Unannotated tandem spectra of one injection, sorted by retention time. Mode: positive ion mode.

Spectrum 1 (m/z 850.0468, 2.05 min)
m/z, intensité
247.0031, 0.04
256.9771, 0.04
309.9699, 0.04
339.9373, 0.03
350.9972, 0.04
359.9428, 0.06
381.1697, 0.04
451.9792, 0.04
467.1969, 0.04
480.0027, 0.05
543.9530, 0.03
563.9798, 0.13
636.9692, 0.04
675.9779, 0.14
676.9886, 0.04
808.0016, 1.00
808.9990, 0.18
850.0499, 0.41

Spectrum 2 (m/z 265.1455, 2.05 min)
m/z, intensité
127.0746, 0.10
143.0794, 0.06
165.0527, 0.22
165.0904, 0.26
176.0836, 0.18
176.1161, 0.10
179.0673, 0.17
188.1135, 0.09
189.0931, 0.10
207.0618, 0.07
211.1094, 0.05
217.0441, 0.11
247.0872, 0.08
249.1492, 0.16
259.1329, 0.13
265.1433, 1.00

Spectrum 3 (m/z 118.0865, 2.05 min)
m/z, intensité
117.1063, 0.36
118.0861, 1.00
118.1186, 0.05

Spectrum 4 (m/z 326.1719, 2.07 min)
m/z, intensité
97.9913, 0.19
116.0776, 0.24
149.0974, 0.22
151.0789, 0.27
167.1073, 0.28
171.0644, 0.20
181.0492, 0.27
189.0497, 0.36
199.0643, 0.26
215.1507, 0.18
280.1605, 0.42
282.1539, 0.13
293.1837, 0.31
326.1676, 1.00

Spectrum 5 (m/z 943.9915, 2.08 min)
m/z, intensité
245.1411, 0.17
279.1270, 0.08
285.1077, 0.07
290.3190, 0.08
369.1181, 0.12
425.1129, 0.07
468.2785, 0.07
480.9869, 0.10
489.0934, 0.06
499.1527, 0.08
501.1593, 0.23
561.0833, 0.19
595.9949, 0.07
599.1932, 0.03
623.0839, 0.07
700.1332, 0.12
943.9872, 1.00

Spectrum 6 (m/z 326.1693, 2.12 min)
m/z, intensité
125.0965, 0.21
167.0680, 0.15
177.1107, 0.14
201.0732, 0.15
205.0826, 0.19
207.0947, 0.13
212.0004, 0.04
228.1112, 0.19
253.2150, 0.19
267.1383, 0.17
280.1599, 0.73
280.2225, 0.16
282.1810, 0.29
285.2737, 0.36
308.1938, 0.19
309.1846, 0.17
311.1346, 0.20
326.1665, 1.00

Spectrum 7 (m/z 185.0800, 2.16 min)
m/z, intensité
139.1114, 0.09
153.0601, 0.22
155.0765, 0.07
167.1101, 0.27
170.0579, 0.11
185.0825, 1.00

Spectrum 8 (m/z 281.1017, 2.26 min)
m/z, intensité
97.0280, 0.44
127.0405, 0.18
134.0941, 0.24
155.0719, 0.22
169.0258, 0.18
185.0788, 0.46
186.0854, 0.30
204.0827, 0.99
205.0864, 0.21
209.0841, 0.26
221.0723, 0.20
223.1295, 0.33
233.0737, 0.22
238.1187, 0.21
263.0938, 1.00
263.2427, 0.19
279.1196, 0.49
281.0998, 0.68

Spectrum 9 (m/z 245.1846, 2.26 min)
m/z, intensité
86.0944, 0.14
95.0464, 0.16
102.0906, 0.13
187.0937, 0.12
201.1013, 0.02
209.1866, 0.14
211.0969, 0.09
211.1365, 0.13
215.1341, 0.13
229.1407, 0.12
232.1420, 0.12
245.1884, 1.00

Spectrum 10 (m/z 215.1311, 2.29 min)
m/z, intensité
131.9302, 0.05
139.1085, 0.05
155.1035, 0.10
172.9584, 0.05
181.0858, 0.07
182.0878, 0.08
197.1173, 0.08
198.1501, 0.04
215.1330, 1.00

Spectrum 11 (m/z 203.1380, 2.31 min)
m/z, intensité
107.0831, 0.11
187.0952, 0.04
203.1373, 1.00

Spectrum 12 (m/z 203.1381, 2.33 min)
m/z, intensité
107.0870, 0.09
141.0541, 0.08
158.0051, 0.10
160.1160, 0.09
203.1388, 1.00

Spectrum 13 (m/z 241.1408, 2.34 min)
m/z, intensité
95.0493, 0.12
129.0952, 0.09
143.1074, 0.14
153.1016, 0.10
153.1245, 0.11
159.0806, 0.08
166.1009, 0.09
182.0789, 0.06
197.1331, 0.15
201.1876, 0.11
205.1303, 0.13
205.1949, 0.15
207.1352, 0.18
223.1277, 0.08
223.1945, 0.10
223.2222, 0.10
224.1332, 0.13
241.1385, 1.00

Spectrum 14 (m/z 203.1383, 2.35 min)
m/z, intensité
114.1210, 0.09
129.1054, 0.19
143.1114, 0.17
167.0651, 0.14
187.0923, 0.09
187.1206, 0.03
188.0742, 0.11
203.1370, 1.00

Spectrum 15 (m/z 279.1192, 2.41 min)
m/z, intensité
120.1435, 0.03
167.1040, 0.09
175.0326, 0.07
175.0773, 0.04
175.1116, 0.06
189.1271, 0.09
191.0762, 0.15
206.0885, 0.07
207.1415, 0.13
219.2038, 0.06
223.0935, 0.05
225.1081, 0.06
243.1508, 0.08
261.1313, 0.07
263.1668, 0.07
279.1212, 1.00

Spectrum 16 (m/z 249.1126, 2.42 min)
m/z, intensité
95.0612, 0.07
130.0490, 0.10
157.0649, 0.10
158.9952, 0.08
161.0985, 0.11
165.1631, 0.06
166.9606, 0.07
169.1229, 0.11
187.0723, 0.14
189.1016, 0.08
204.0754, 0.10
215.1230, 0.09
218.0827, 0.11
221.1111, 0.06
231.0158, 0.10
232.0862, 0.11
233.1472, 0.06
249.1092, 1.00

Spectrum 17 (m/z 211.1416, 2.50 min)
m/z, intensité
94.0667, 0.18
109.0091, 0.24
123.1130, 0.21
149.0612, 0.25
153.0938, 0.18
165.0871, 0.16
174.1063, 0.25
174.1281, 0.17
175.0979, 0.21
183.1468, 0.20
192.1145, 0.20
193.1294, 0.20
211.1455, 1.00

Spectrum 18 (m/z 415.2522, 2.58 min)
m/z, intensité
89.0568, 0.12
133.0870, 0.26
144.0592, 0.13
159.0701, 0.12
177.0662, 0.15
177.1087, 0.28
249.0744, 0.11
265.1613, 0.19
297.1093, 0.11
311.1668, 0.13
328.1575, 0.13
338.1426, 0.10
356.2276, 0.13
371.2325, 0.12
375.1615, 0.12
397.1688, 0.14
413.2324, 0.14
415.2490, 1.00

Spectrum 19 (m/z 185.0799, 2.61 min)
m/z, intensité
153.0505, 0.49
155.0363, 0.23
167.1059, 0.45
170.0615, 1.00
171.0645, 0.17

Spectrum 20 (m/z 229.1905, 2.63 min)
m/z, intensité
100.1148, 0.18
129.0896, 0.22
156.1390, 0.45
173.1625, 0.87
193.1606, 0.11
194.1262, 0.14
204.9869, 0.11
211.0382, 0.13
229.1923, 1.00

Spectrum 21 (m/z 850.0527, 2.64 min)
m/z, intensité
175.0430, 0.06
181.0458, 0.05
245.0429, 0.05
315.9350, 0.04
342.1236, 0.05
344.1688, 0.05
425.1142, 0.06
451.9697, 0.06
479.7928, 0.06
543.9607, 0.08
563.9719, 0.05
605.2465, 0.07
621.1931, 0.05
655.9797, 0.06
675.9812, 0.10
808.0010, 1.00
809.0075, 0.11
850.0535, 0.20

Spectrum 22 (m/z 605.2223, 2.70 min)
m/z, intensité
140.0456, 0.04
167.0649, 0.03
249.1107, 0.07
258.1045, 0.03
262.0549, 0.03
265.1037, 0.03
282.1629, 0.03
293.1260, 0.03
331.1591, 0.03
348.1497, 0.03
365.1542, 0.03
367.1537, 0.03
397.1205, 0.03
413.1337, 0.03
423.2291, 0.03
431.1613, 0.03
444.1066, 0.03
605.2257, 1.00

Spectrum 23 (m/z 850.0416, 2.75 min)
m/z, intensité
199.0563, 0.05
237.9850, 0.07
265.0234, 0.06
313.2026, 0.06
341.9372, 0.07
359.9372, 0.08
367.2160, 0.07
431.9542, 0.06
437.1674, 0.06
505.1402, 0.14
605.2197, 0.07
607.2539, 0.06
619.2028, 0.06
655.9859, 0.05
675.9766, 0.21
807.9959, 1.00
809.0030, 0.14
850.0502, 0.36

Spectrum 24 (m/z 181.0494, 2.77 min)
m/z, intensité
119.0846, 0.03
139.0631, 0.06
153.0528, 0.09
163.0404, 0.04
163.0763, 0.04
181.0512, 1.00

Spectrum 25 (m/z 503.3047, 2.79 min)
m/z, intensité
121.0832, 0.63
133.0866, 0.56
170.1172, 0.52
175.0938, 0.56
177.1111, 0.83
181.0549, 0.47
215.1464, 0.70
223.0934, 0.50
259.0862, 0.74
265.1015, 0.63
283.1532, 0.95
292.1344, 0.52
320.2134, 0.46
325.0996, 0.57
341.1357, 0.75
395.2458, 0.52
471.2756, 0.55
503.3114, 1.00

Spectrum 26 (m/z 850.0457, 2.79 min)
m/z, intensité
139.0295, 0.06
181.0526, 0.06
299.9293, 0.14
319.9355, 0.06
319.9552, 0.09
327.9848, 0.06
330.0031, 0.05
431.9451, 0.05
436.2215, 0.05
543.9689, 0.05
563.9856, 0.06
655.9809, 0.08
657.3581, 0.06
675.9797, 0.12
677.0019, 0.11
808.0117, 1.00
808.9925, 0.13
850.0503, 0.42

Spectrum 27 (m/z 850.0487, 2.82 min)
m/z, intensité
175.9929, 0.07
232.9226, 0.08
249.1116, 0.09
339.9394, 0.08
367.1814, 0.07
423.1862, 0.06
429.9512, 0.06
431.9454, 0.11
446.1657, 0.07
523.9491, 0.12
567.1871, 0.06
570.6868, 0.06
635.1719, 0.06
675.9765, 0.20
676.9824, 0.06
808.0037, 1.00
809.0098, 0.19
850.0608, 0.25

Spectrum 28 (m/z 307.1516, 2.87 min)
m/z, intensité
89.0541, 0.08
133.0999, 0.13
153.9738, 0.08
167.0641, 0.08
171.1205, 0.09
173.0959, 0.09
181.0486, 0.10
203.1092, 0.10
219.0096, 0.07
221.1303, 0.09
222.1075, 0.08
235.0896, 0.07
247.1229, 0.10
249.1109, 0.06
271.1562, 0.07
272.0855, 0.07
305.2460, 0.08
307.1487, 1.00

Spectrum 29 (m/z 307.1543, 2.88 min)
m/z, intensité
177.0475, 0.58
209.1526, 0.49
249.1036, 0.73
251.1212, 0.42
261.1840, 0.57
289.1063, 0.18
289.1452, 0.55
305.1342, 1.00
305.1602, 0.55
305.1955, 0.40

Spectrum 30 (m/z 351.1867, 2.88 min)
m/z, intensité
136.0480, 0.41
166.0861, 0.31
185.1231, 0.31
188.0669, 0.44
203.0945, 1.00
204.1048, 0.45
228.1271, 0.55
238.0718, 0.54
247.1333, 0.47
251.1054, 0.69
261.0435, 0.39
307.1827, 0.38
308.1753, 0.30
321.1923, 0.41
326.6510, 0.46
327.1568, 0.37
332.1407, 0.96
333.2128, 0.35

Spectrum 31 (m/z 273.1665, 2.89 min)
m/z, intensité
86.0553, 0.11
99.0437, 0.07
144.1214, 0.07
173.0962, 0.14
187.0789, 0.07
187.1107, 0.12
195.0856, 0.11
219.0886, 0.08
221.0325, 0.08
227.0369, 0.08
231.0818, 0.08
237.1449, 0.03
249.1125, 0.06
250.0067, 0.06
255.8178, 0.03
260.0155, 0.06
271.1691, 0.10
273.1660, 1.00

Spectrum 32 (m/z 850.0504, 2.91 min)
m/z, intensité
175.9913, 0.06
214.1242, 0.06
228.9079, 0.06
248.9119, 0.10
269.9517, 0.06
298.1553, 0.05
299.9371, 0.07
317.9472, 0.10
357.9597, 0.05
507.2170, 0.07
519.1174, 0.06
543.9498, 0.09
623.2167, 0.05
675.9727, 0.15
807.9994, 1.00
809.0117, 0.17
848.3980, 0.05
850.0432, 0.29

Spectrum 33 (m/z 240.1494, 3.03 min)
m/z, intensité
81.0714, 0.09
91.0563, 0.08
109.1010, 0.06
163.0927, 0.10
181.0537, 0.08
196.1333, 0.07
201.1780, 0.09
205.1884, 0.14
223.1681, 0.11
223.2040, 0.04
224.1221, 0.09
240.1472, 1.00

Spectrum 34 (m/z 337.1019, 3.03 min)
m/z, intensité
127.0725, 0.08
151.0176, 0.08
151.0420, 0.15
196.0916, 0.12
211.1355, 0.08
218.0338, 0.13
243.0998, 0.07
245.1410, 0.08
251.1166, 0.09
254.0069, 0.12
263.1198, 0.09
277.1290, 0.08
284.1456, 0.10
302.1050, 0.09
317.1242, 0.09
318.2391, 0.09
335.1819, 0.08
337.1039, 1.00

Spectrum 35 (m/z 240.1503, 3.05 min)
m/z, intensité
93.0666, 0.63
99.0429, 0.41
111.0436, 0.51
132.9760, 0.33
133.0727, 0.44
143.1071, 0.48
165.1272, 1.00
181.0165, 0.47
221.1199, 0.67

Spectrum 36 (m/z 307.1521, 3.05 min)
m/z, intensité
85.0282, 0.05
109.1050, 0.04
151.1030, 0.06
183.0786, 0.05
192.0901, 0.04
234.0665, 0.04
236.0849, 0.04
249.1416, 0.03
252.1500, 0.04
261.1373, 0.04
263.1004, 0.03
289.1712, 0.04
290.1459, 0.05
291.0982, 0.10
305.1287, 0.10
305.1585, 0.05
305.2411, 0.06
307.1489, 1.00

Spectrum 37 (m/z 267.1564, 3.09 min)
m/z, intensité
83.0823, 0.06
95.0874, 0.07
99.0442, 0.06
99.0807, 0.06
107.0837, 0.06
111.0801, 0.07
130.0533, 0.05
137.1312, 0.07
141.1634, 0.06
161.1376, 0.06
177.1580, 0.07
189.0904, 0.06
191.1074, 0.14
207.1053, 0.07
209.1182, 0.21
249.1122, 0.17
249.1490, 0.15
267.1555, 1.00

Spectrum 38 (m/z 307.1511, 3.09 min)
m/z, intensité
86.0951, 0.04
118.0465, 0.03
147.0824, 0.03
149.0612, 0.03
181.1250, 0.02
195.1049, 0.04
205.1588, 0.03
213.0067, 0.03
227.1974, 0.03
233.0699, 0.02
233.1570, 0.04
237.0759, 0.02
245.0651, 0.03
264.1578, 0.04
289.1457, 0.08
291.1112, 0.05
305.1331, 0.04
307.1511, 1.00

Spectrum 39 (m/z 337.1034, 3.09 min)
m/z, intensité
95.0869, 0.15
97.0611, 0.14
103.0774, 0.19
145.0896, 0.15
181.0656, 0.15
191.1069, 0.08
213.1458, 0.12
236.1495, 0.13
239.1791, 0.14
241.1650, 0.14
249.1026, 0.07
268.8878, 0.11
278.1819, 0.10
279.1616, 0.10
283.1598, 0.16
303.0498, 0.10
335.1826, 0.33
337.1007, 1.00

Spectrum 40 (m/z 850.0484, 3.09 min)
m/z, intensité
243.9393, 0.05
245.9401, 0.10
249.0746, 0.05
299.9315, 0.09
319.9305, 0.10
463.1932, 0.05
543.9646, 0.18
563.9785, 0.12
583.9622, 0.09
635.9772, 0.07
655.9761, 0.08
675.9929, 0.17
690.3472, 0.06
748.2906, 0.06
807.9998, 1.00
809.0057, 0.21
809.9949, 0.10
850.0535, 0.47

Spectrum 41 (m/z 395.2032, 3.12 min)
m/z, intensité
89.0575, 0.07
131.0335, 0.06
133.0848, 0.15
134.0670, 0.09
182.0510, 0.09
190.1132, 0.06
195.0789, 0.08
211.0926, 0.06
223.1014, 0.05
266.1658, 0.08
269.1561, 0.06
278.1784, 0.07
284.1804, 0.06
347.1870, 0.09
360.1476, 0.06
377.2380, 0.08
393.2426, 0.09
395.2087, 1.00

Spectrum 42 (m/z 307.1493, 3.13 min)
m/z, intensité
111.0790, 0.74
167.0698, 0.83
167.1104, 0.47
179.1461, 0.81
210.1115, 0.93
215.1385, 0.71
217.1420, 0.65
233.1549, 0.54
245.1318, 1.00
249.1453, 0.56
273.1196, 0.49
273.1818, 0.76
285.0808, 0.74
288.1970, 0.58
291.1365, 0.82
291.1976, 0.97
303.1760, 0.44
305.1369, 0.58

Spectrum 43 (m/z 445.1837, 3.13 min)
m/z, intensité
97.0683, 0.64
124.0864, 0.66
128.0464, 0.63
137.0593, 0.58
141.0871, 0.79
219.1348, 1.00
227.1278, 0.89
249.1488, 0.78
259.1088, 0.78
277.1042, 0.60
285.1844, 0.78
288.1268, 0.65
289.0749, 0.69
292.1259, 0.58
293.2101, 0.60
368.1977, 0.61
409.1735, 0.63
429.2826, 0.71

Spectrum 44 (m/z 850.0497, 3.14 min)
m/z, intensité
213.1130, 0.07
226.9922, 0.07
238.9557, 0.07
245.9378, 0.14
271.1747, 0.08
299.9377, 0.08
319.9338, 0.12
339.9368, 0.07
359.9481, 0.19
467.2228, 0.08
543.9610, 0.13
563.9775, 0.14
675.9645, 0.13
770.2289, 0.08
772.0057, 0.07
808.0160, 1.00
809.0120, 0.21
850.0416, 0.42

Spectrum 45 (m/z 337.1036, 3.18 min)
m/z, intensité
123.0467, 0.12
141.0525, 0.07
161.0985, 0.08
181.0455, 0.05
251.1264, 0.05
253.0886, 0.06
259.1671, 0.07
261.0826, 0.08
273.0136, 0.03
283.1586, 0.04
317.0247, 0.02
317.1711, 0.04
319.1070, 0.02
319.1295, 0.04
319.2154, 0.05
335.1800, 0.34
335.2446, 0.07
337.1034, 1.00

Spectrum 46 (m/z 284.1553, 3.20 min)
m/z, intensité
94.0739, 0.21
95.0861, 0.22
127.0698, 0.22
137.1353, 0.16
165.0700, 0.24
165.0907, 0.17
195.1711, 0.23
213.1783, 0.22
224.1313, 0.14
225.0922, 0.27
240.1937, 0.18
241.2184, 0.14
247.1244, 0.16
247.2493, 0.17
253.0855, 1.00
254.0959, 0.19
257.2351, 0.15
265.2561, 0.15

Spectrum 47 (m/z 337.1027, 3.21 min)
m/z, intensité
99.0442, 0.10
99.9857, 0.09
167.0709, 0.09
167.1098, 0.08
173.0837, 0.19
179.0756, 0.13
181.1306, 0.07
191.0868, 0.07
227.0903, 0.08
232.9919, 0.08
239.2324, 0.08
241.1376, 0.10
252.1668, 0.08
299.1672, 0.07
306.1064, 0.09
321.1314, 0.07
335.1821, 0.79
337.1065, 1.00

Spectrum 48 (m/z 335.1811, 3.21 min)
m/z, intensité
95.0527, 0.08
109.0635, 0.08
168.1438, 0.08
169.0520, 0.08
171.0677, 0.09
173.0781, 0.10
181.0537, 0.08
189.0831, 0.07
191.0971, 0.18
203.1045, 0.09
237.1326, 0.09
247.1771, 0.09
265.1832, 0.08
276.1904, 0.08
283.1624, 0.07
299.1457, 0.10
333.1723, 0.08
335.1824, 1.00

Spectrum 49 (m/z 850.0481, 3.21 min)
m/z, intensité
181.0508, 0.14
191.0845, 0.07
227.9285, 0.11
319.9243, 0.08
339.9423, 0.11
411.9406, 0.10
449.1538, 0.08
543.9699, 0.13
549.1542, 0.13
563.9579, 0.11
655.9556, 0.09
655.9811, 0.08
675.9804, 0.20
808.0013, 1.00
808.9999, 0.20
809.0428, 0.12
846.9128, 0.07
850.0479, 0.40

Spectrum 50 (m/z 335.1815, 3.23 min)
m/z, intensité
117.0788, 0.06
145.0806, 0.17
159.0837, 0.14
161.0887, 0.23
177.0493, 0.29
177.1542, 0.21
217.1026, 0.21
255.0819, 0.22
258.0459, 0.16
261.1068, 0.15
274.0084, 0.19
317.1834, 0.17
317.3055, 0.21
319.1679, 0.19
333.0741, 0.06
333.1712, 0.15
333.2095, 0.07
335.1794, 1.00

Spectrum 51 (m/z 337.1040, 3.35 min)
m/z, intensité
127.0749, 0.09
142.0734, 0.08
173.1221, 0.09
215.1395, 0.12
231.1003, 0.08
233.0852, 0.08
265.1425, 0.08
276.1901, 0.07
277.1082, 0.06
279.1149, 0.06
285.1121, 0.13
291.1862, 0.06
299.2029, 0.07
317.1850, 0.09
319.1529, 0.08
334.1906, 0.10
335.1810, 1.00
337.0994, 0.54

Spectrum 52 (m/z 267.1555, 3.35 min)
m/z, intensité
133.0931, 0.55
143.0872, 1.00
167.1054, 0.64
179.0678, 0.66
179.1033, 0.46
183.1028, 0.60
189.1425, 0.19
191.1134, 0.52
207.1039, 0.65
225.0916, 0.58
231.1434, 0.83
231.2223, 0.88
245.1850, 0.57
249.1480, 0.67
251.1323, 0.55

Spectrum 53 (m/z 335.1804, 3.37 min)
m/z, intensité
157.0985, 0.11
167.1065, 0.10
181.0529, 0.09
199.1496, 0.08
221.0379, 0.06
271.1708, 0.06
272.7903, 0.04
288.0654, 0.10
311.2073, 0.09
315.1532, 0.08
317.1892, 0.10
319.2947, 0.06
323.0899, 0.05
329.9565, 0.04
333.1697, 0.11
333.2151, 0.10
335.1837, 1.00

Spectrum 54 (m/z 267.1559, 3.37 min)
m/z, intensité
97.0997, 1.00
109.0970, 0.45
123.1187, 0.61
127.0731, 0.39
162.0891, 0.34
164.0704, 0.40
165.0496, 0.33
167.1422, 0.34
171.1038, 0.44
174.9969, 0.77
203.1485, 0.42
248.1190, 0.54
249.1091, 0.76
249.1416, 0.59
249.1868, 0.47
251.1582, 0.53
251.1740, 0.47
253.1494, 0.51

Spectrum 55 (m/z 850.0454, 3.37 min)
m/z, intensité
137.0617, 0.05
151.0372, 0.05
185.1022, 0.07
227.9268, 0.05
299.9211, 0.06
307.9902, 0.06
328.9579, 0.06
401.2403, 0.06
416.9347, 0.05
429.9500, 0.05
459.1791, 0.05
563.9705, 0.07
566.9316, 0.05
583.9657, 0.06
675.9760, 0.16
808.0032, 1.00
809.0038, 0.24
850.0472, 0.55

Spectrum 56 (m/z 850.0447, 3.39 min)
m/z, intensité
94.0738, 0.06
237.1093, 0.05
257.1551, 0.10
259.9402, 0.05
317.9410, 0.05
379.1451, 0.05
397.1695, 0.06
415.2491, 0.07
436.2444, 0.05
472.0422, 0.05
593.3686, 0.07
629.2195, 0.06
675.9809, 0.17
690.4418, 0.05
807.8738, 0.05
807.9992, 1.00
808.9977, 0.09
850.0430, 0.29

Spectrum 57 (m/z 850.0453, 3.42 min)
m/z, intensité
143.0937, 0.06
173.0943, 0.06
182.1230, 0.06
221.9441, 0.12
233.0739, 0.08
317.1714, 0.06
410.0026, 0.07
431.9534, 0.07
453.9277, 0.06
549.2997, 0.06
563.9633, 0.07
635.9398, 0.06
635.9766, 0.06
655.9667, 0.08
675.9681, 0.06
807.9949, 1.00
808.9937, 0.17
850.0452, 0.46

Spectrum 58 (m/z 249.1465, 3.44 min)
m/z, intensité
143.1096, 0.08
147.1177, 0.05
162.0526, 0.02
163.0796, 0.06
175.0708, 0.05
181.1153, 0.05
185.0701, 0.04
203.0491, 0.05
206.1454, 0.05
217.0389, 0.07
230.1307, 0.09
231.0968, 0.05
232.0757, 0.06
245.1055, 0.04
249.1431, 1.00

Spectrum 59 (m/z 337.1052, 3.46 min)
m/z, intensité
129.1027, 0.09
167.1065, 0.08
239.1308, 0.06
257.1955, 0.12
260.1602, 0.07
267.1621, 0.07
278.1411, 0.10
279.1609, 0.06
289.1400, 0.05
299.1273, 0.07
318.1696, 0.09
319.2330, 0.08
321.2021, 0.08
335.0959, 0.07
335.1484, 0.06
335.1837, 0.33
335.2188, 0.06
337.1052, 1.00

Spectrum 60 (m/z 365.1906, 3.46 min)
m/z, intensité
113.0946, 0.10
167.0634, 0.21
179.1429, 0.13
181.0879, 0.16
181.1317, 0.20
221.1147, 0.10
234.1545, 0.11
249.1517, 0.14
307.1808, 0.10
313.1920, 0.10
317.1018, 0.11
329.1726, 0.12
347.1861, 0.16
348.2486, 0.18
349.1959, 0.13
363.1747, 0.47
363.2186, 0.25
365.1959, 1.00

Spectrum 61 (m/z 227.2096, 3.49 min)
m/z, intensité
109.1013, 0.43
117.0949, 0.28
125.0609, 0.21
127.0778, 0.33
151.1129, 0.17
153.1250, 0.17
157.0938, 0.23
163.9318, 0.23
167.1443, 0.28
185.0425, 0.16
191.1419, 0.17
191.1751, 0.19
204.9659, 0.17
209.1451, 0.26
210.1812, 1.00
211.0974, 0.22
211.1227, 0.20
225.1062, 0.24

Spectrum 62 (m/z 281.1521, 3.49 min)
m/z, intensité
99.0405, 0.23
112.9891, 0.22
133.0634, 0.23
147.0796, 0.23
163.1411, 0.20
167.1094, 0.26
177.0895, 0.25
181.0509, 0.20
183.1039, 0.19
205.1167, 0.19
213.1898, 0.20
221.1174, 0.22
223.0641, 0.22
223.1023, 0.21
245.1550, 0.31
262.1871, 0.19
279.1539, 0.34
281.1496, 1.00

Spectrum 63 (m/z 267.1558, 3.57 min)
m/z, intensité
95.0899, 0.21
126.0918, 0.16
149.1318, 0.21
173.0966, 0.08
205.0890, 0.16
219.2121, 0.14
233.2205, 0.10
241.0034, 0.27
243.0589, 0.05
249.1374, 0.04
249.1606, 0.15
249.1877, 0.12
251.1980, 0.15
267.1527, 1.00

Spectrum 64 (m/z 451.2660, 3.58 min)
m/z, intensité
133.1047, 0.09
143.1067, 0.09
161.0953, 0.07
167.1027, 0.09
177.1169, 0.12
195.1242, 0.10
207.0986, 0.13
233.1273, 0.09
236.1726, 0.07
247.1752, 0.08
301.1122, 0.09
321.0687, 0.07
337.1916, 0.10
399.1444, 0.09
432.1956, 0.08
449.2009, 0.24
449.2552, 0.28
451.2679, 1.00

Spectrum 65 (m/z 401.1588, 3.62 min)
m/z, intensité
133.0915, 0.18
167.0695, 1.00
181.0514, 0.39
181.0838, 0.22
187.0799, 0.25
202.0650, 0.20
217.0847, 0.34
236.0727, 0.22
247.1046, 0.22
285.0759, 0.31
305.1844, 0.18
307.0873, 0.23
330.1140, 0.36
331.1206, 0.29
367.2196, 0.24
381.2254, 0.24
383.1523, 0.51
401.1629, 0.70

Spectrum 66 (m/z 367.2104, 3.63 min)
m/z, intensité
99.0462, 0.53
128.0722, 0.20
140.0695, 0.19
167.0718, 0.29
183.1044, 0.52
195.1021, 0.32
199.1134, 0.22
223.0779, 0.22
233.1741, 0.22
246.9889, 0.20
251.1273, 0.22
313.1761, 0.24
330.1895, 0.24
349.1946, 0.30
365.1322, 0.29
365.1917, 0.73
365.2350, 0.34
367.2061, 1.00

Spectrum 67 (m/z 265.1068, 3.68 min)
m/z, intensité
161.0892, 0.48
168.1040, 0.62
169.1613, 0.98
177.1178, 0.46
205.0795, 0.55
217.0816, 0.26
218.0856, 0.55
223.1886, 1.00
234.2297, 0.72
249.1461, 0.78
257.1079, 0.55
262.2347, 0.71

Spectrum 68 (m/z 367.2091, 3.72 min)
m/z, intensité
117.0962, 0.23
122.1039, 0.13
167.1474, 0.14
177.1053, 0.13
223.1489, 0.21
225.1043, 0.25
230.0857, 0.15
251.1739, 0.12
293.1694, 0.13
298.1880, 0.13
309.2095, 0.14
331.1632, 0.16
331.2213, 0.14
351.1800, 0.19
365.1548, 0.33
365.1937, 0.34
365.2280, 0.26
367.2065, 1.00

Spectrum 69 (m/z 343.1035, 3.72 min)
m/z, intensité
125.0957, 0.20
137.1287, 0.14
145.1033, 0.10
163.0739, 0.17
171.1013, 0.10
175.1105, 0.11
181.0493, 1.00
209.1238, 0.10
211.1049, 0.14
215.1823, 0.12
221.1180, 0.10
224.1244, 0.09
239.0376, 0.12
240.1554, 0.09
309.2090, 0.09
325.2077, 0.15
327.2173, 0.22
341.2679, 0.17

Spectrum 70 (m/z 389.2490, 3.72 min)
m/z, intensité
129.0518, 0.18
133.0905, 0.18
153.0547, 0.19
173.0840, 0.18
175.0779, 0.32
181.0444, 0.29
191.1069, 0.24
217.0924, 0.18
238.0641, 0.21
245.0563, 0.19
249.0843, 0.19
251.1376, 0.19
253.0758, 0.23
329.1812, 0.19
333.1589, 0.26
353.2337, 0.21
357.1278, 0.18
389.2474, 1.00

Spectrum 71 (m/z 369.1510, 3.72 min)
m/z, intensité
99.0437, 0.58
116.0687, 0.26
151.1158, 0.41
171.1499, 0.23
175.1300, 0.31
184.0719, 0.22
185.0939, 0.28
221.1340, 0.28
226.1256, 0.31
237.1497, 0.36
255.1625, 0.26
267.1594, 0.27
269.1742, 0.26
289.1800, 0.27
353.1372, 0.26
362.0219, 0.22
367.2026, 0.69
369.1543, 1.00

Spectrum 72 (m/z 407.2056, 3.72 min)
m/z, intensité
125.0984, 0.16
155.1082, 0.16
165.0891, 0.37
197.0737, 0.16
203.0683, 0.19
207.0611, 0.17
220.1647, 0.16
234.0998, 0.17
235.1294, 0.20
237.1130, 0.24
251.1292, 0.21
343.1453, 0.17
371.2218, 0.26
374.2406, 0.17
388.2555, 0.18
405.1733, 0.18
405.2071, 0.18
407.2010, 1.00

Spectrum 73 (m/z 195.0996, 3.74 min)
m/z, intensité
99.0442, 0.39
125.0573, 0.25
168.1002, 0.42
171.9584, 1.00
193.0895, 0.41

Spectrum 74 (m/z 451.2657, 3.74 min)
m/z, intensité
109.0987, 0.07
123.0391, 0.07
161.0565, 0.08
193.0848, 0.07
203.0715, 0.08
222.1224, 0.09
237.1093, 0.08
257.0970, 0.07
268.9609, 0.11
288.0704, 0.09
288.1504, 0.10
299.0948, 0.23
369.2543, 0.07
375.2249, 0.08
388.2136, 0.08
449.2159, 0.10
449.2524, 0.27
451.2656, 1.00

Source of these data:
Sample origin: Homo sapiens
MS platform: maXis
Preparation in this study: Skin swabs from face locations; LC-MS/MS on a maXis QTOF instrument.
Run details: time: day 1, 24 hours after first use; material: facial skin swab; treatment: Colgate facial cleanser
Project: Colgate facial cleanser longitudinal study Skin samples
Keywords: Facial cleanser, skin, temporal
MassIVE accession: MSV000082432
